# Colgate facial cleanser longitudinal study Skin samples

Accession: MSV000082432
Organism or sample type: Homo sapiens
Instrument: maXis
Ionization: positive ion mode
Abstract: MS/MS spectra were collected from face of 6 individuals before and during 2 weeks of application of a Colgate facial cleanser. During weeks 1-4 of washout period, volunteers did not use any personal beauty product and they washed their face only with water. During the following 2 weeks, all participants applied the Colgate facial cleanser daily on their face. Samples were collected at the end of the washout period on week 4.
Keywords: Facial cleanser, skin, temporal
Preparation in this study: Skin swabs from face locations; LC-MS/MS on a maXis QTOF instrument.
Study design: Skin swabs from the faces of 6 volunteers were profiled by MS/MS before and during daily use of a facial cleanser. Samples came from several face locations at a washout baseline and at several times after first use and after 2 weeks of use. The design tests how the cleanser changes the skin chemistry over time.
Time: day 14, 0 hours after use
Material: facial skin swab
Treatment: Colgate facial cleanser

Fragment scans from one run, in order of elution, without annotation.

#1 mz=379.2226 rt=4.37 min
(93.068 | 15)  (99.044 | 11)  (109.061 | 12)  (151.041 | 14)  (165.129 | 18)  (195.128 | 12)  (219.204 | 8)  (225.074 | 15)  (246.201 | 13)  (295.190 | 8)  (298.233 | 10)  (311.187 | 14)  (321.203 | 9)  (332.218 | 9)  (343.183 | 10)  (345.215 | 10)  (358.187 | 9)  (359.269 | 9)  (361.208 | 10)  (362.213 | 10)  (377.168 | 12)  (379.225 | 100)

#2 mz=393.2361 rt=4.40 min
(110.102 | 18)  (126.061 | 26)  (139.049 | 32)  (149.026 | 35)  (183.100 | 23)  (185.119 | 26)  (223.174 | 24)  (229.157 | 20)  (255.208 | 22)  (277.197 | 17)  (305.195 | 18)  (314.261 | 17)  (329.179 | 24)  (345.113 | 25)  (359.250 | 16)  (367.195 | 27)  (375.735 | 17)  (376.227 | 39)  (377.216 | 21)  (382.143 | 17)  (391.276 | 17)  (393.237 | 100)

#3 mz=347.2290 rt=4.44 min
(109.068 | 12)  (167.140 | 12)  (198.132 | 12)  (224.166 | 11)  (235.166 | 14)  (247.118 | 13)  (252.103 | 14)  (264.195 | 21)  (269.179 | 14)  (271.231 | 12)  (273.183 | 22)  (287.121 | 16)  (287.199 | 100)  (288.202 | 11)  (295.281 | 13)  (311.224 | 13)  (325.210 | 19)  (328.267 | 9)  (329.188 | 10)  (331.187 | 8)  (345.210 | 46)  (347.232 | 19)

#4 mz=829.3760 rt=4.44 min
(110.035 | 10)  (129.105 | 9)  (131.036 | 8)  (135.032 | 10)  (205.035 | 9)  (228.138 | 8)  (243.050 | 42)  (255.230 | 16)  (256.240 | 13)  (261.060 | 10)  (280.082 | 8)  (310.242 | 9)  (313.079 | 10)  (339.179 | 8)  (377.071 | 100)  (378.080 | 16)  (379.077 | 14)  (395.083 | 29)  (396.087 | 11)  (401.212 | 11)  (557.140 | 11)  (558.155 | 8)

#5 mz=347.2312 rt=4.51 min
(107.080 | 14)  (165.127 | 12)  (185.129 | 15)  (195.135 | 10)  (213.128 | 11)  (226.219 | 100)  (227.218 | 21)  (229.160 | 11)  (231.186 | 12)  (240.231 | 31)  (286.058 | 10)  (286.220 | 10)  (287.194 | 67)  (288.201 | 17)  (289.133 | 10)  (301.172 | 10)  (306.245 | 13)  (306.712 | 15)  (313.142 | 10)  (345.277 | 35)  (345.316 | 47)  (347.228 | 68)

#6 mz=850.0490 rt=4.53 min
(181.005 | 5)  (228.932 | 5)  (246.917 | 9)  (248.914 | 6)  (256.961 | 7)  (271.082 | 5)  (314.273 | 5)  (319.937 | 11)  (343.218 | 5)  (379.156 | 5)  (428.268 | 5)  (431.938 | 7)  (563.965 | 5)  (583.991 | 5)  (600.281 | 6)  (635.292 | 9)  (675.995 | 11)  (808.004 | 100)  (809.009 | 11)  (810.006 | 6)  (838.793 | 5)  (850.051 | 39)

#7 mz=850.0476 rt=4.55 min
(193.117 | 5)  (228.911 | 5)  (234.966 | 5)  (247.126 | 5)  (264.140 | 6)  (299.929 | 6)  (321.066 | 5)  (325.215 | 5)  (335.203 | 6)  (340.927 | 5)  (411.945 | 9)  (429.943 | 5)  (432.922 | 5)  (463.242 | 5)  (523.941 | 8)  (543.950 | 11)  (635.301 | 7)  (638.297 | 5)  (675.967 | 11)  (807.997 | 100)  (809.006 | 24)  (850.039 | 32)

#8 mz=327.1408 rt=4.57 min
(95.088 | 69)  (110.108 | 64)  (133.096 | 59)  (150.135 | 84)  (155.068 | 78)  (163.111 | 73)  (172.169 | 66)  (180.176 | 69)  (197.137 | 52)  (207.052 | 44)  (235.093 | 59)  (243.223 | 62)  (263.164 | 66)  (271.084 | 50)  (284.256 | 48)  (291.141 | 47)  (307.234 | 75)  (311.304 | 51)  (317.990 | 100)  (325.094 | 61)  (325.203 | 75)  (325.277 | 80)

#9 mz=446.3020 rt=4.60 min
(93.049 | 4)  (132.098 | 5)  (149.134 | 5)  (156.087 | 4)  (174.114 | 5)  (175.014 | 4)  (184.068 | 3)  (193.115 | 3)  (206.048 | 20)  (207.045 | 3)  (235.150 | 6)  (240.235 | 8)  (241.240 | 3)  (278.162 | 3)  (308.247 | 4)  (309.166 | 3)  (349.202 | 3)  (399.248 | 3)  (400.302 | 20)  (401.304 | 8)  (405.280 | 3)  (446.304 | 100)

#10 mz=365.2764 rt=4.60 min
(94.066 | 1)  (113.097 | 1)  (126.052 | 5)  (127.057 | 1)  (171.034 | 1)  (194.048 | 1)  (195.204 | 2)  (211.175 | 1)  (240.234 | 20)  (253.110 | 1)  (262.216 | 21)  (263.220 | 5)  (264.236 | 2)  (303.247 | 1)  (307.232 | 3)  (307.274 | 30)  (308.275 | 6)  (321.292 | 1)  (335.200 | 1)  (339.228 | 2)  (363.270 | 1)  (365.281 | 100)

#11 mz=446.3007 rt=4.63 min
(184.093 | 15)  (194.068 | 17)  (206.017 | 20)  (211.111 | 18)  (232.119 | 26)  (235.139 | 20)  (240.093 | 22)  (244.129 | 14)  (273.123 | 17)  (280.170 | 20)  (301.235 | 16)  (307.253 | 15)  (333.070 | 17)  (352.218 | 27)  (395.321 | 14)  (400.287 | 23)  (402.309 | 15)  (409.251 | 19)  (427.247 | 28)  (427.274 | 22)  (444.272 | 14)  (446.297 | 100)

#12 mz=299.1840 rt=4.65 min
(91.052 | 14)  (101.062 | 11)  (109.101 | 10)  (152.074 | 10)  (155.137 | 9)  (183.095 | 11)  (212.210 | 8)  (223.096 | 7)  (236.143 | 5)  (239.235 | 7)  (240.240 | 9)  (240.776 | 3)  (250.112 | 4)  (254.252 | 52)  (261.043 | 11)  (275.263 | 5)  (280.086 | 6)  (281.245 | 9)  (297.247 | 6)  (299.186 | 100)

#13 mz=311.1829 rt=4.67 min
(97.097 | 8)  (115.040 | 14)  (131.086 | 11)  (140.035 | 13)  (167.105 | 9)  (177.126 | 9)  (189.158 | 9)  (205.096 | 7)  (207.168 | 10)  (210.125 | 10)  (210.150 | 10)  (226.288 | 3)  (233.191 | 18)  (234.123 | 7)  (265.026 | 7)  (270.245 | 11)  (292.200 | 10)  (293.215 | 9)  (295.227 | 13)  (311.186 | 100)

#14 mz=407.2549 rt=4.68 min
(101.057 | 8)  (105.055 | 8)  (122.038 | 8)  (123.043 | 7)  (139.050 | 17)  (183.098 | 7)  (189.127 | 8)  (193.088 | 7)  (203.132 | 6)  (221.132 | 7)  (233.186 | 8)  (246.110 | 7)  (253.168 | 7)  (291.156 | 7)  (331.244 | 12)  (365.097 | 7)  (389.252 | 6)  (405.176 | 6)  (405.222 | 9)  (405.263 | 11)  (405.307 | 6)  (407.255 | 100)

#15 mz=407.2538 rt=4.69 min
(115.037 | 8)  (121.038 | 6)  (137.047 | 5)  (139.053 | 13)  (144.105 | 5)  (179.074 | 5)  (198.084 | 4)  (257.032 | 6)  (279.230 | 4)  (285.151 | 5)  (292.162 | 7)  (320.118 | 4)  (348.229 | 7)  (362.290 | 4)  (364.189 | 4)  (368.258 | 6)  (372.242 | 3)  (389.212 | 4)  (389.248 | 5)  (391.251 | 4)  (405.259 | 11)  (407.253 | 100)

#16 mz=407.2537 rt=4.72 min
(120.078 | 9)  (121.042 | 10)  (127.116 | 10)  (131.082 | 8)  (139.044 | 16)  (149.107 | 11)  (161.091 | 7)  (193.079 | 9)  (193.123 | 11)  (197.125 | 7)  (212.114 | 6)  (273.179 | 9)  (285.130 | 6)  (319.218 | 9)  (341.246 | 7)  (346.169 | 8)  (348.185 | 7)  (368.196 | 6)  (370.235 | 7)  (389.248 | 6)  (405.248 | 26)  (407.255 | 100)

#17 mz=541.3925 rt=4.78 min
(117.090 | 100)  (118.092 | 34)  (168.983 | 39)  (175.133 | 57)  (181.093 | 24)  (186.988 | 25)  (191.121 | 33)  (209.059 | 28)  (221.108 | 23)  (227.930 | 33)  (233.908 | 25)  (245.057 | 24)  (251.184 | 24)  (259.047 | 30)  (269.143 | 26)  (290.271 | 38)  (308.035 | 35)  (442.487 | 27)  (480.439 | 26)  (501.496 | 31)  (538.281 | 27)  (541.400 | 62)

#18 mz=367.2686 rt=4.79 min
(95.082 | 20)  (128.108 | 25)  (149.100 | 28)  (173.121 | 31)  (183.101 | 16)  (189.164 | 22)  (190.155 | 20)  (207.138 | 16)  (211.147 | 21)  (229.196 | 100)  (264.232 | 58)  (267.175 | 26)  (289.229 | 28)  (301.169 | 22)  (305.251 | 18)  (307.236 | 24)  (311.276 | 16)  (315.201 | 18)  (331.194 | 16)  (347.188 | 14)  (348.180 | 17)  (365.204 | 50)

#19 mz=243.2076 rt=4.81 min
(89.063 | 11)  (111.079 | 18)  (156.175 | 26)  (165.126 | 15)  (181.156 | 18)  (182.152 | 18)  (182.188 | 20)  (231.169 | 19)  (243.207 | 100)

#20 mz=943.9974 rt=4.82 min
(159.111 | 13)  (165.087 | 18)  (173.100 | 21)  (181.106 | 13)  (223.090 | 20)  (228.144 | 15)  (237.149 | 23)  (341.144 | 19)  (349.199 | 15)  (431.108 | 16)  (493.196 | 29)  (529.251 | 14)  (553.320 | 14)  (565.359 | 14)  (573.779 | 14)  (579.009 | 16)  (691.260 | 19)  (696.407 | 14)  (697.503 | 25)  (751.233 | 15)  (929.584 | 14)  (943.986 | 100)

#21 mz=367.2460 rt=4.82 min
(95.088 | 13)  (117.092 | 16)  (121.040 | 18)  (166.090 | 15)  (217.188 | 10)  (233.198 | 15)  (235.140 | 14)  (247.204 | 10)  (252.195 | 14)  (265.036 | 13)  (309.000 | 10)  (314.150 | 18)  (316.196 | 15)  (347.201 | 55)  (347.267 | 9)  (348.208 | 11)  (349.178 | 19)  (350.290 | 11)  (365.131 | 15)  (365.219 | 27)  (365.249 | 12)  (367.243 | 100)

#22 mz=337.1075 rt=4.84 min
(133.098 | 10)  (170.109 | 8)  (180.983 | 10)  (185.130 | 8)  (191.177 | 3)  (206.979 | 10)  (232.082 | 4)  (260.256 | 13)  (278.129 | 7)  (280.731 | 5)  (282.176 | 5)  (290.224 | 17)  (293.181 | 6)  (303.189 | 9)  (303.233 | 6)  (317.250 | 6)  (320.184 | 9)  (320.225 | 6)  (335.172 | 8)  (335.220 | 45)  (335.297 | 11)  (337.104 | 100)

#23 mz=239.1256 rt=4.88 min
(99.043 | 13)  (181.156 | 8)  (205.121 | 8)  (205.192 | 7)  (214.019 | 5)  (239.123 | 100)

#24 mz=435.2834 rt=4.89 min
(118.083 | 15)  (193.099 | 17)  (233.077 | 22)  (244.212 | 16)  (271.101 | 14)  (317.199 | 17)  (333.169 | 13)  (338.314 | 20)  (340.059 | 19)  (341.065 | 21)  (355.270 | 18)  (376.267 | 13)  (377.193 | 22)  (401.303 | 16)  (403.100 | 41)  (404.111 | 22)  (417.115 | 17)  (418.148 | 15)  (419.261 | 13)  (433.156 | 56)  (433.253 | 38)  (435.278 | 100)

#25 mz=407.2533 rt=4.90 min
(101.066 | 4)  (121.041 | 17)  (122.045 | 4)  (138.099 | 3)  (139.052 | 11)  (149.096 | 4)  (156.080 | 5)  (181.129 | 3)  (205.193 | 3)  (223.213 | 3)  (233.198 | 5)  (234.190 | 3)  (262.151 | 3)  (288.235 | 3)  (296.132 | 3)  (323.181 | 3)  (373.204 | 3)  (389.243 | 35)  (390.249 | 10)  (391.251 | 3)  (405.247 | 3)  (407.254 | 100)

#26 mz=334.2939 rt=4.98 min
(114.143 | 3)  (133.053 | 9)  (161.134 | 7)  (163.070 | 12)  (163.150 | 8)  (191.182 | 6)  (230.144 | 7)  (236.117 | 8)  (237.161 | 8)  (242.245 | 7)  (246.113 | 9)  (250.242 | 8)  (253.173 | 7)  (273.217 | 18)  (311.188 | 15)  (314.002 | 4)  (316.291 | 7)  (334.291 | 100)

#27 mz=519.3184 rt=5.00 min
(104.056 | 12)  (143.110 | 12)  (199.107 | 11)  (212.161 | 18)  (217.156 | 11)  (235.146 | 11)  (248.910 | 11)  (281.191 | 10)  (289.157 | 15)  (292.071 | 11)  (293.120 | 11)  (333.211 | 10)  (345.228 | 17)  (351.216 | 9)  (359.243 | 9)  (388.197 | 14)  (440.219 | 11)  (455.963 | 12)  (480.514 | 13)  (493.248 | 10)  (497.290 | 15)  (519.315 | 100)

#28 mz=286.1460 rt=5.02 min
(95.015 | 4)  (171.041 | 22)  (171.074 | 4)  (175.028 | 10)  (201.052 | 26)  (205.182 | 7)  (215.183 | 11)  (223.210 | 10)  (240.227 | 12)  (243.241 | 16)  (249.190 | 11)  (251.196 | 20)  (263.011 | 8)  (267.221 | 21)  (267.255 | 15)  (268.249 | 16)  (268.295 | 11)  (286.143 | 100)

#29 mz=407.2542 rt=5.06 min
(94.049 | 4)  (107.083 | 4)  (121.039 | 8)  (122.038 | 3)  (135.081 | 2)  (139.052 | 3)  (165.104 | 3)  (166.088 | 2)  (209.111 | 2)  (233.057 | 2)  (252.211 | 2)  (263.217 | 2)  (295.152 | 3)  (295.227 | 2)  (313.258 | 3)  (321.172 | 2)  (335.249 | 2)  (389.244 | 13)  (390.245 | 10)  (405.231 | 2)  (405.280 | 2)  (407.254 | 100)

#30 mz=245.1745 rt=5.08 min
(111.079 | 13)  (163.110 | 6)  (191.177 | 11)  (199.163 | 8)  (217.143 | 13)  (245.177 | 100)

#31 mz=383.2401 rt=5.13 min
(93.070 | 8)  (135.115 | 5)  (173.059 | 7)  (211.109 | 2)  (225.157 | 4)  (233.145 | 5)  (251.150 | 4)  (253.056 | 5)  (309.195 | 3)  (309.294 | 4)  (310.216 | 3)  (312.115 | 4)  (339.259 | 3)  (365.233 | 2)  (365.266 | 4)  (381.210 | 8)  (381.259 | 60)  (383.240 | 100)

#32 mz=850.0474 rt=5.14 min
(203.064 | 3)  (227.005 | 3)  (236.961 | 4)  (245.943 | 4)  (248.924 | 5)  (299.930 | 5)  (317.126 | 3)  (319.938 | 7)  (346.975 | 4)  (348.974 | 3)  (369.939 | 4)  (381.285 | 4)  (496.965 | 4)  (543.966 | 4)  (565.304 | 3)  (566.943 | 3)  (675.986 | 10)  (808.003 | 100)  (809.007 | 17)  (810.007 | 4)  (835.454 | 4)  (850.052 | 36)

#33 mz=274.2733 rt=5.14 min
(123.129 | 21)  (153.090 | 16)  (182.114 | 75)  (182.158 | 20)  (183.122 | 25)  (184.081 | 24)  (209.174 | 10)  (225.066 | 18)  (227.182 | 33)  (228.191 | 19)  (255.195 | 25)  (256.268 | 38)  (257.175 | 23)  (257.307 | 5)  (274.270 | 100)

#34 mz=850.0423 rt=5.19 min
(371.325 | 2)  (415.211 | 6)  (416.213 | 2)  (432.242 | 3)  (435.291 | 3)  (437.193 | 100)  (438.194 | 24)  (439.196 | 3)  (675.987 | 2)  (808.001 | 19)  (850.052 | 12)

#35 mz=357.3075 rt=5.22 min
(85.027 | 93)  (86.031 | 41)  (110.073 | 7)  (119.081 | 15)  (125.133 | 20)  (144.104 | 44)  (161.097 | 40)  (162.109 | 21)  (215.194 | 23)  (268.263 | 100)  (269.270 | 62)  (271.211 | 25)  (280.270 | 39)  (299.224 | 81)  (299.297 | 13)  (323.252 | 28)  (335.160 | 34)  (339.269 | 25)  (339.314 | 39)  (341.042 | 21)

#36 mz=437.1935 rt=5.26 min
(123.113 | 2)  (139.053 | 12)  (140.053 | 9)  (157.084 | 18)  (163.127 | 5)  (167.086 | 14)  (189.166 | 7)  (197.130 | 20)  (261.230 | 11)  (288.896 | 4)  (297.255 | 10)  (309.219 | 13)  (349.261 | 9)  (403.238 | 10)  (403.295 | 8)  (417.274 | 17)  (418.279 | 16)  (419.275 | 14)  (435.234 | 9)  (435.284 | 100)  (437.188 | 83)

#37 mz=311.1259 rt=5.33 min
(101.060 | 11)  (157.105 | 15)  (167.140 | 8)  (177.126 | 14)  (181.155 | 12)  (203.128 | 14)  (211.168 | 14)  (231.208 | 12)  (232.141 | 13)  (235.209 | 12)  (251.133 | 17)  (253.112 | 15)  (253.220 | 12)  (259.211 | 12)  (271.284 | 14)  (276.229 | 11)  (277.216 | 17)  (292.205 | 10)  (293.221 | 30)  (295.133 | 14)  (309.207 | 8)  (311.126 | 100)

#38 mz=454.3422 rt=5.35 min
(137.100 | 9)  (149.100 | 12)  (151.078 | 10)  (161.009 | 12)  (174.097 | 9)  (175.150 | 8)  (187.131 | 12)  (203.115 | 12)  (221.098 | 11)  (229.185 | 11)  (243.032 | 9)  (257.044 | 8)  (272.209 | 10)  (283.165 | 11)  (317.239 | 8)  (375.234 | 8)  (397.296 | 8)  (408.332 | 8)  (408.364 | 9)  (452.227 | 11)  (452.278 | 9)  (454.342 | 100)

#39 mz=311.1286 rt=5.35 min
(99.986 | 7)  (142.943 | 19)  (145.991 | 5)  (149.099 | 7)  (173.137 | 10)  (175.095 | 12)  (177.121 | 12)  (177.163 | 22)  (179.083 | 19)  (179.141 | 9)  (189.107 | 9)  (203.123 | 17)  (209.118 | 12)  (230.200 | 13)  (258.193 | 15)  (268.266 | 48)  (277.205 | 20)  (277.224 | 16)  (293.214 | 20)  (294.218 | 14)  (311.128 | 100)

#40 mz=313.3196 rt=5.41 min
(105.038 | 3)  (112.078 | 2)  (149.059 | 47)  (169.072 | 2)  (173.117 | 2)  (177.163 | 2)  (192.150 | 3)  (205.207 | 2)  (211.204 | 2)  (235.203 | 3)  (250.224 | 2)  (251.237 | 3)  (263.158 | 3)  (268.264 | 90)  (269.265 | 14)  (270.996 | 2)  (271.261 | 4)  (277.210 | 3)  (279.228 | 3)  (290.277 | 3)  (295.235 | 5)  (313.324 | 100)

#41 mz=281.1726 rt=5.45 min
(112.084 | 13)  (150.020 | 9)  (159.106 | 6)  (171.135 | 9)  (183.137 | 10)  (196.206 | 9)  (201.109 | 9)  (219.133 | 8)  (251.200 | 11)  (263.123 | 9)  (264.255 | 9)  (279.191 | 17)  (281.172 | 100)

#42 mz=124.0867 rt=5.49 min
(123.081 | 29)  (124.038 | 48)  (124.086 | 100)  (124.391 | 6)

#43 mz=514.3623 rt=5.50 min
(91.050 | 17)  (149.138 | 19)  (156.078 | 20)  (161.038 | 13)  (167.119 | 15)  (180.085 | 9)  (203.141 | 16)  (207.095 | 8)  (245.155 | 14)  (281.108 | 12)  (285.165 | 10)  (301.134 | 14)  (337.236 | 10)  (345.209 | 9)  (361.187 | 9)  (393.852 | 9)  (418.234 | 11)  (469.361 | 19)  (472.336 | 20)  (512.294 | 10)  (512.386 | 13)  (514.360 | 100)

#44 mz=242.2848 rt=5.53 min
(179.178 | 6)  (189.159 | 2)  (240.229 | 5)  (242.286 | 100)

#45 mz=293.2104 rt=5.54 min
(141.080 | 19)  (164.186 | 7)  (165.091 | 36)  (176.194 | 4)  (234.197 | 18)  (247.154 | 16)  (248.156 | 12)  (249.185 | 18)  (275.196 | 20)  (277.113 | 25)  (291.193 | 14)  (291.240 | 20)  (293.207 | 100)

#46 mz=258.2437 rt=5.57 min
(76.077 | 16)  (129.053 | 24)  (151.108 | 16)  (176.147 | 5)  (191.179 | 14)  (223.106 | 9)  (240.239 | 11)  (258.246 | 100)

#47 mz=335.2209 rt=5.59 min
(119.088 | 11)  (133.059 | 8)  (181.081 | 6)  (187.113 | 11)  (199.146 | 10)  (205.160 | 7)  (208.178 | 9)  (217.200 | 8)  (221.125 | 6)  (223.090 | 6)  (228.042 | 8)  (235.171 | 9)  (244.133 | 6)  (291.162 | 6)  (301.242 | 9)  (312.201 | 10)  (315.312 | 6)  (319.215 | 10)  (333.219 | 2)  (333.240 | 3)  (333.318 | 20)  (335.217 | 100)

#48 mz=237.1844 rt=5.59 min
(153.097 | 15)  (155.097 | 12)  (161.094 | 9)  (189.163 | 8)  (237.187 | 100)

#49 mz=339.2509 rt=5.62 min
(135.117 | 16)  (163.107 | 9)  (163.144 | 18)  (171.009 | 14)  (181.125 | 10)  (266.192 | 12)  (279.123 | 9)  (289.214 | 15)  (296.297 | 15)  (315.171 | 13)  (317.202 | 10)  (319.176 | 18)  (337.112 | 9)  (337.199 | 4)  (339.254 | 100)

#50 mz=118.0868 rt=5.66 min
(117.071 | 15)  (118.087 | 100)  (118.119 | 12)

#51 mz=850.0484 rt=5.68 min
(224.069 | 4)  (234.962 | 4)  (245.944 | 4)  (250.915 | 4)  (264.160 | 4)  (266.917 | 4)  (317.943 | 5)  (319.931 | 4)  (321.235 | 3)  (324.938 | 4)  (359.938 | 4)  (392.976 | 5)  (434.981 | 3)  (449.970 | 4)  (461.991 | 5)  (563.951 | 7)  (635.945 | 4)  (675.974 | 14)  (695.978 | 4)  (807.993 | 100)  (808.988 | 29)  (850.041 | 44)

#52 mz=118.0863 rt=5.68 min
(118.087 | 100)

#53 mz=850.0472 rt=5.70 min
(125.063 | 4)  (168.110 | 4)  (216.947 | 3)  (245.937 | 7)  (259.952 | 4)  (276.982 | 3)  (288.001 | 3)  (291.239 | 4)  (333.004 | 3)  (380.266 | 3)  (431.944 | 4)  (451.965 | 3)  (523.955 | 3)  (543.961 | 5)  (563.964 | 3)  (647.388 | 3)  (656.994 | 3)  (675.980 | 13)  (695.971 | 3)  (808.002 | 100)  (809.007 | 12)  (850.046 | 38)

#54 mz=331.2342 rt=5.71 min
(94.070 | 8)  (109.104 | 6)  (129.059 | 12)  (189.121 | 7)  (199.173 | 7)  (212.100 | 13)  (220.213 | 10)  (229.191 | 4)  (237.216 | 15)  (253.217 | 20)  (255.233 | 24)  (270.206 | 8)  (271.203 | 100)  (272.206 | 13)  (272.227 | 10)  (277.207 | 2)  (280.054 | 5)  (286.215 | 4)  (311.238 | 7)  (315.269 | 7)  (329.219 | 7)  (331.232 | 16)

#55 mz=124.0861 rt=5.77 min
(123.964 | 9)  (124.087 | 100)

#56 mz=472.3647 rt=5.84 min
(100.040 | 12)  (173.097 | 7)  (173.127 | 11)  (175.153 | 8)  (203.178 | 9)  (211.207 | 7)  (236.150 | 52)  (237.150 | 10)  (247.172 | 9)  (257.244 | 10)  (268.271 | 9)  (297.127 | 13)  (303.233 | 8)  (379.309 | 12)  (384.299 | 8)  (389.236 | 7)  (393.150 | 7)  (412.225 | 7)  (454.350 | 21)  (456.288 | 7)  (470.298 | 7)  (472.367 | 100)

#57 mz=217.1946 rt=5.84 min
(125.131 | 50)  (212.728 | 14)  (217.197 | 100)

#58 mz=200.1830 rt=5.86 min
(125.094 | 94)  (163.154 | 100)

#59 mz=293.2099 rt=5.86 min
(173.136 | 15)  (180.209 | 7)  (211.260 | 5)  (249.241 | 12)  (251.004 | 14)  (251.978 | 15)  (275.190 | 16)  (276.198 | 21)  (291.165 | 17)  (291.196 | 55)  (291.224 | 15)  (293.207 | 100)

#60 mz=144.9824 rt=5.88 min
(103.953 | 12)  (121.965 | 76)  (122.219 | 6)  (144.981 | 100)

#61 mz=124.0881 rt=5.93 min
(83.057 | 26)  (124.087 | 100)

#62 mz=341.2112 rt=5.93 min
(132.105 | 19)  (175.154 | 17)  (177.167 | 8)  (212.208 | 9)  (227.166 | 9)  (240.234 | 12)  (247.211 | 12)  (264.227 | 10)  (279.196 | 7)  (279.235 | 10)  (281.171 | 11)  (281.244 | 16)  (299.105 | 10)  (303.730 | 19)  (305.208 | 8)  (307.235 | 13)  (321.162 | 12)  (322.281 | 15)  (331.220 | 7)  (339.121 | 13)  (339.259 | 10)  (341.216 | 100)

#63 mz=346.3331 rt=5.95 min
(88.037 | 64)  (121.096 | 62)  (135.114 | 51)  (149.093 | 49)  (167.135 | 53)  (171.067 | 48)  (178.094 | 55)  (179.184 | 100)  (193.120 | 19)  (227.127 | 35)  (249.212 | 56)  (257.206 | 41)  (265.231 | 33)  (271.874 | 25)  (273.178 | 40)  (283.226 | 42)  (288.163 | 43)  (289.215 | 44)  (327.198 | 74)  (328.314 | 99)  (329.255 | 79)  (331.156 | 70)
